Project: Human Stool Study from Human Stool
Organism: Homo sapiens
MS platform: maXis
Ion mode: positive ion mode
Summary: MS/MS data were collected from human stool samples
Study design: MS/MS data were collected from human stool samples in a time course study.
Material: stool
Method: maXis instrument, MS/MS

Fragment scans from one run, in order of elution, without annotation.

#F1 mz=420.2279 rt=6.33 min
400.160:120 384.057:301 296.152:177 295.144:999 294.132:170 251.177:248 235.122:138 180.097:207 168.101:121 159.115:137

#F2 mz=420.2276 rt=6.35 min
402.068:176 384.064:190 296.151:208 295.144:999 294.138:135 259.088:141 251.184:147 197.135:144 152.073:134 126.088:130

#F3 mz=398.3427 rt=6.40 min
398.342:999 396.327:21 339.283:11 219.095:12 213.160:12 190.086:19 157.100:16 126.093:17 107.050:12 98.098:13

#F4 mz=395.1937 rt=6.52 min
378.166:583 351.172:999 331.230:553 301.153:571 279.131:535 212.113:589 166.108:613 166.084:708 155.072:660 125.097:993

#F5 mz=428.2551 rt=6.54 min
409.177:328 391.166:682 320.162:122 303.172:265 273.115:130 259.181:311 150.059:142 137.114:163 136.112:999 124.075:144

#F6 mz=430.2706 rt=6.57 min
396.253:250 303.168:233 259.180:192 255.208:195 181.104:207 180.099:216 137.114:183 136.112:999 119.088:246 95.084:240

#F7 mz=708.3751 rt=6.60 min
708.378:577 706.357:298 585.301:243 584.297:351 583.298:644 466.240:246 400.226:238 180.103:999 155.071:275 116.072:227

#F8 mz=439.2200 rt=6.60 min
439.221:376 385.231:313 315.165:275 312.111:282 268.060:289 209.131:371 208.061:999 148.040:367 147.120:313 130.080:331

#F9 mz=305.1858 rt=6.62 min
303.164:223 273.121:213 245.161:272 244.152:576 243.149:999 229.133:394 226.123:231 215.117:330 180.102:747 120.080:298

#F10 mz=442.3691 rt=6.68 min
442.368:999 299.137:61 221.160:81 208.058:65 180.101:104 171.118:56 169.097:55 157.101:55 119.086:80 117.075:58

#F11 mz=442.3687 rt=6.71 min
442.369:999 284.184:107 208.061:80 204.105:79 189.131:66 187.106:77 180.101:79 157.099:107 150.089:83 119.082:66

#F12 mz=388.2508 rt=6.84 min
371.223:218 275.199:999 209.153:232 173.129:247 139.096:223 133.102:265 131.088:227 123.047:344 107.087:229 105.069:220

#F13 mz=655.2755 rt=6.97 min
655.274:999 502.149:62 352.719:59 327.134:70 303.176:69 289.155:67 273.131:63 259.178:64 181.098:75 180.102:114

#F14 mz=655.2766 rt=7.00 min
655.275:999 359.103:86 301.157:129 280.077:98 181.104:89 180.104:93 170.061:134 168.102:152 166.082:118 136.091:93

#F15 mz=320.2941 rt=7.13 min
320.293:999 315.191:145 275.214:122 257.190:114 156.097:111 143.089:117 129.069:114 125.052:113 108.083:190 107.083:151

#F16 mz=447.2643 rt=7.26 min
390.226:232 389.221:999 374.198:190 373.193:187 361.187:220 359.173:121 346.167:519 345.158:494 329.165:182 159.115:145

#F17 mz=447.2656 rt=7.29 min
413.298:229 390.224:389 389.222:999 373.195:222 361.192:348 359.174:263 346.168:756 345.161:456 344.183:207 159.114:216

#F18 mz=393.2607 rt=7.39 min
393.257:999 373.273:155 327.265:255 309.253:194 253.140:180 215.180:297 211.145:158 155.072:185 145.101:259 119.089:177

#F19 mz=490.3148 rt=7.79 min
473.307:267 472.306:660 454.298:126 372.252:93 197.062:157 196.060:999 178.050:523 161.039:99 160.039:252 133.102:97

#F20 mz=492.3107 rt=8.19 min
492.311:225 472.307:329 201.162:227 196.060:713 189.129:346 178.049:475 165.089:999 160.036:191 133.101:343 121.104:280

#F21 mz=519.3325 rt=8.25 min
519.333:839 517.387:999 517.327:706 487.371:297 459.317:274 273.187:266 243.133:319 211.148:300 141.067:533 119.085:264

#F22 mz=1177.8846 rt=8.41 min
786.598:38 785.591:83 376.293:40 375.290:165 359.282:44 358.282:279 357.279:999 339.268:64

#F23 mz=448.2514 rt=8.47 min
448.252:369 388.228:362 228.174:221 147.119:500 145.102:252 132.011:999 131.021:213 121.100:242 119.086:218 116.073:254

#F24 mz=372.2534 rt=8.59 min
357.279:999 337.250:352 215.182:384 161.131:776 159.118:563 149.130:525 147.117:699 135.117:888 135.043:515 107.087:408

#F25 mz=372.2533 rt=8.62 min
357.278:999 215.179:670 201.163:507 175.147:500 149.132:645 147.115:749 145.099:549 135.119:714 133.100:825 121.100:531

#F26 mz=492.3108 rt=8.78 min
373.256:362 372.253:999 355.245:177 354.243:452 260.125:82 256.174:70 242.117:280 166.047:83 154.051:77 135.043:112

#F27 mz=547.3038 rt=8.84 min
532.304:999 528.104:731 510.089:726 493.319:481 492.307:906 465.087:282 339.267:738 236.095:321 231.179:372 215.176:302

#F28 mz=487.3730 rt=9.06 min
487.376:999 472.309:80 455.278:69 453.312:58 372.256:120 354.235:73 343.216:70 307.148:70 196.062:99 178.050:63

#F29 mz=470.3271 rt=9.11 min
470.325:385 372.256:166 196.060:999 187.145:151 179.060:142 178.049:274 160.037:388 147.117:160 145.101:139 144.100:143

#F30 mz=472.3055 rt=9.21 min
472.307:709 197.064:137 196.060:999 191.175:148 178.050:604 165.090:143 160.038:212 153.044:101 132.043:109 121.101:105

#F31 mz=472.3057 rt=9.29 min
472.304:253 372.251:78 197.064:163 196.060:999 179.052:79 178.049:621 160.039:231 135.116:75 135.030:80 134.060:84

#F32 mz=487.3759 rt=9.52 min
487.377:794 485.358:999 354.251:171 335.194:151 277.084:141 264.084:158 215.177:141 177.162:174 175.156:141 145.109:183

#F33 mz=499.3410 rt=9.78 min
499.340:999 497.368:311 481.337:379 469.377:196 433.265:211 201.160:213 184.123:202 184.074:211 133.100:235 104.110:263

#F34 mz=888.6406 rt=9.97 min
514.347:90 513.344:437 512.341:999 495.333:84 494.330:289 341.285:122 323.277:48 236.096:31 154.049:34

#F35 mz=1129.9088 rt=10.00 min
360.300:233 359.298:999 342.291:49 341.287:146 323.275:58 263.203:44 249.187:58 245.228:53 223.171:43 195.140:52

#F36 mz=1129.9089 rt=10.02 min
360.300:295 359.297:999 342.293:63 341.286:160 336.217:43 323.279:89 277.217:45 249.186:58 195.137:55 149.134:62

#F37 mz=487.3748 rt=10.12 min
487.377:999 485.354:165 388.249:152 371.256:129 370.232:210 353.236:145 352.227:196 186.089:137 166.051:242 153.048:115

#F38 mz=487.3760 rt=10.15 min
487.375:999 485.369:99 471.275:64 388.245:123 373.258:63 371.241:107 352.226:169 323.267:60 166.049:75 108.882:60

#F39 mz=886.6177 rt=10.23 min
513.338:96 512.336:320 496.332:78 495.330:347 494.327:999 342.286:48 341.283:176 323.272:75 163.151:48 149.134:47

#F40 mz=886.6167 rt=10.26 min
513.347:53 512.336:207 496.331:72 495.329:361 494.326:999 342.287:61 341.283:264 324.281:41 323.270:134 304.151:42

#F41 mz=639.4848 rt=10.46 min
639.487:297 375.244:577 358.235:342 357.230:999 340.226:241 339.219:795 337.270:348 336.260:169 323.255:184 321.211:341

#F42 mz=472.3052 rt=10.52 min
472.307:324 357.233:92 339.219:110 220.060:128 197.063:94 196.060:999 178.050:588 165.091:84 160.039:270 134.059:118

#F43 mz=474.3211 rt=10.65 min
197.064:112 196.060:999 179.053:50 178.050:535 160.039:377 153.041:58 134.060:78 132.043:71

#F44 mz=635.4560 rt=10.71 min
635.456:297 373.224:464 356.222:153 355.217:999 337.205:474 335.151:118 335.124:136 328.232:133 327.227:274 321.238:834

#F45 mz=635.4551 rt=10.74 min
635.454:199 373.229:495 356.220:125 355.215:999 339.207:109 337.205:549 335.248:121 327.232:168 321.238:653 299.264:108

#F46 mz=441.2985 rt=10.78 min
441.298:372 375.215:105 373.217:75 355.220:108 337.208:118 165.091:999 163.148:121 151.077:131 140.066:139 137.095:111

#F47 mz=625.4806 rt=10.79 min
623.027:98 622.028:184 330.247:30 329.240:34 328.234:287 327.229:999 325.209:50 323.241:62 322.242:76 321.239:279

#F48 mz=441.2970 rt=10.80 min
441.296:999 373.230:132 337.201:134 270.133:91 215.173:104 205.121:107 177.164:99 165.091:650 161.133:151 140.067:101

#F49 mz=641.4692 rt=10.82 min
355.210:128 345.209:124 343.222:999 342.221:118 337.204:106 327.231:277 322.240:136 321.242:190 300.249:113 299.254:181

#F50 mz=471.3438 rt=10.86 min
471.340:174 197.063:75 196.060:999 179.052:51 178.049:632 160.039:366 153.039:54 135.029:57 134.060:83 132.044:99

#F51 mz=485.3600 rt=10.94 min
485.360:999 483.349:536 469.249:112 370.228:106 358.250:102 334.045:97 322.275:95 321.281:145 319.260:119 317.213:98

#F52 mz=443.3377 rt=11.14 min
441.281:171 343.219:184 341.178:400 271.131:217 173.137:215 165.091:999 161.131:217 149.095:209 133.109:284 105.071:254

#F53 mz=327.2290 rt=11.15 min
327.229:999 325.220:133 308.284:107 288.215:122 269.200:113 229.060:115 197.088:104 143.091:140 119.088:121 116.965:104

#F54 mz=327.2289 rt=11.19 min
327.230:999 230.848:141 211.071:119 155.101:150 150.979:141 134.023:117 129.105:119 124.114:172 120.088:139 95.085:132

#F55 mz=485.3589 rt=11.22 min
485.365:999 483.370:174 482.362:225 470.093:122 447.054:145 336.152:130 327.167:134 236.124:127 209.017:123 119.085:180

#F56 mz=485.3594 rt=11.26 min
485.359:999 483.336:153 483.208:86 482.323:80 449.267:71 321.278:85 221.146:116 189.156:111 123.031:71 95.087:64

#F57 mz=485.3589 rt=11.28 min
485.360:999 483.336:158 418.231:69 370.214:80 347.194:67 321.282:76 299.204:71 234.154:69 226.190:75 161.130:71

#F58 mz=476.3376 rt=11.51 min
197.065:175 196.058:999 192.063:111 187.139:111 178.051:662 163.085:113 160.039:470 135.035:144 134.059:134 79.960:108

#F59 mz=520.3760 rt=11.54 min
502.372:322 479.367:141 446.320:150 366.367:281 349.363:256 348.361:999 291.701:123 249.177:159 239.132:138 155.008:204

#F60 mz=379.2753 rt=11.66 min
377.268:265 361.253:171 360.244:175 164.034:208 154.055:190 138.057:173 136.039:999 135.114:157 113.058:196 108.043:269

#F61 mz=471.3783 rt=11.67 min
471.381:999 435.268:149 240.231:167 239.240:116 238.905:118 196.056:408 178.052:129 168.997:116 151.865:114 135.040:114

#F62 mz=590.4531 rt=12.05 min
590.454:474 588.435:198 511.361:194 337.267:706 319.257:232 309.219:198 269.089:261 184.073:999 124.998:368 104.106:694

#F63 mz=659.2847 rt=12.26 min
659.284:999 436.234:78 361.164:68 351.256:87 336.269:96 335.254:156 320.072:64 301.144:118 187.069:65 136.044:75

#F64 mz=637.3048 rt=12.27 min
637.307:341 583.248:117 582.243:279 581.242:999 526.188:158 525.178:532 469.116:139 393.085:585 337.023:496 147.116:183

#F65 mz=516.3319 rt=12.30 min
239.078:120 238.070:649 196.061:172 178.049:708 161.042:124 160.039:999 154.050:43 144.054:63 134.060:408 132.046:115

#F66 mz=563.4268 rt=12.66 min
563.423:547 561.408:366 403.066:188 340.252:377 339.251:999 311.215:277 283.184:216 265.250:760 247.240:200 247.164:395

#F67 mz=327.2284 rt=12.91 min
327.228:999 325.213:113 271.287:92 256.974:90 243.883:109 239.062:96 233.898:90 229.195:98 213.103:101 119.952:101

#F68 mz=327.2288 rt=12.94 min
327.228:999 325.211:165 230.890:140 230.861:156 220.870:255 217.882:137 215.891:170 209.098:127 202.871:148 197.096:137

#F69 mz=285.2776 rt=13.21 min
243.201:925 215.886:966 212.881:999 202.868:811 194.868:827 173.149:974 170.112:966 161.096:950 117.956:941 116.973:794

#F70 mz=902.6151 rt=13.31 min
884.603:54 849.579:60 510.316:71 494.314:73 493.315:329 492.309:999 357.277:67 340.271:68 339.269:205 321.259:87

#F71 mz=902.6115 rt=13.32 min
902.624:74 884.594:97 849.576:58 848.583:73 510.323:60 494.321:96 493.312:388 492.310:999 357.277:79 339.267:151

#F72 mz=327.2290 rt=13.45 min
327.228:999 325.211:254 284.291:128 272.248:95 263.893:91 245.891:170 233.896:210 217.886:129 210.884:109 192.872:104

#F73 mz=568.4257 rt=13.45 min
338.261:552 209.132:486 199.145:506 197.133:691 185.132:519 173.131:511 171.116:583 169.102:552 145.100:999 119.086:486

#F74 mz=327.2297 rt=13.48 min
327.229:999 325.211:122 285.282:145 284.294:237 261.892:133 243.884:132 241.113:128 238.875:160 235.890:110 215.893:126

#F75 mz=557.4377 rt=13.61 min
557.438:999 544.139:55 513.160:57 459.951:55 418.166:59 334.110:51 288.154:53 279.006:57 261.185:49 99.092:61

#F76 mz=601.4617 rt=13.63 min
601.463:999 599.387:156 517.447:102 494.299:102 443.249:102 429.279:94 416.380:118 200.214:97 179.941:102 158.967:112

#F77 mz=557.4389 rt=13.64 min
557.438:999 555.402:46 501.172:43 438.400:63 382.255:45 253.146:48 223.136:48 218.079:47 175.147:45 162.989:43

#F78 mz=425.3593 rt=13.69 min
425.359:999 395.239:45 189.003:38 176.990:40 174.992:47 170.998:39 167.041:43 162.051:40 158.995:44 143.004:43

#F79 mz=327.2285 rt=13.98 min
327.228:999 325.214:100 285.222:118 240.874:88 238.874:108 233.902:179 217.887:135 215.888:128 130.918:87 116.104:81

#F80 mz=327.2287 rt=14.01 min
327.230:999 263.045:104 258.928:109 256.891:113 238.881:143 233.895:153 220.861:115 203.907:112 195.867:107 165.112:107

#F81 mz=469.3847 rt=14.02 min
469.386:999 467.527:184 467.390:94 466.355:94 421.171:97 196.931:102 195.158:116 193.125:111 184.044:99 123.119:127

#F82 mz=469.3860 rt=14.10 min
469.382:999 466.544:126 453.151:114 337.191:119 299.149:178 190.990:124 189.056:114 183.096:104 172.002:110 133.084:117

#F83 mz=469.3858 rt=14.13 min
469.387:999 466.525:132 380.163:106 349.284:116 325.192:113 167.036:118 164.972:115 157.015:106 156.038:149 145.014:115

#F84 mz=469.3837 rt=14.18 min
469.382:999 467.819:156 467.337:135 466.533:193 337.181:179 336.223:122 216.031:132 196.061:126 172.085:122 158.976:139

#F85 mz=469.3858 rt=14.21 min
469.385:999 467.533:148 467.361:150 466.541:225 434.281:106 211.093:118 189.165:92 178.996:98 166.900:91 156.982:124

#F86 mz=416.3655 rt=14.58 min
416.363:200 205.117:93 191.102:121 177.093:97 164.082:102 152.106:88 152.079:250 151.075:999 150.066:128 124.083:109

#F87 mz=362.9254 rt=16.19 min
361.352:163 361.142:216 318.140:165 226.949:435 188.051:114 167.059:134 161.034:120 158.963:999 113.949:125 90.978:272

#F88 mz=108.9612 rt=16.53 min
98.957:999 97.956:361 95.951:580 93.953:390 90.903:476

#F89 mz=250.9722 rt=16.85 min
196.933:158 180.000:110 167.913:107 144.915:138 139.944:107 133.971:268 131.976:141 117.958:143 115.959:999 113.966:141

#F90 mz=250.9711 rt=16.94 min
203.947:118 185.921:104 167.919:84 135.970:85 133.970:298 132.971:85 131.974:101 117.959:115 115.959:999 113.961:147

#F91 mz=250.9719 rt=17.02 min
203.938:113 185.929:138 146.979:100 133.970:334 129.879:96 125.961:150 118.925:142 115.959:999 113.966:103 95.997:109
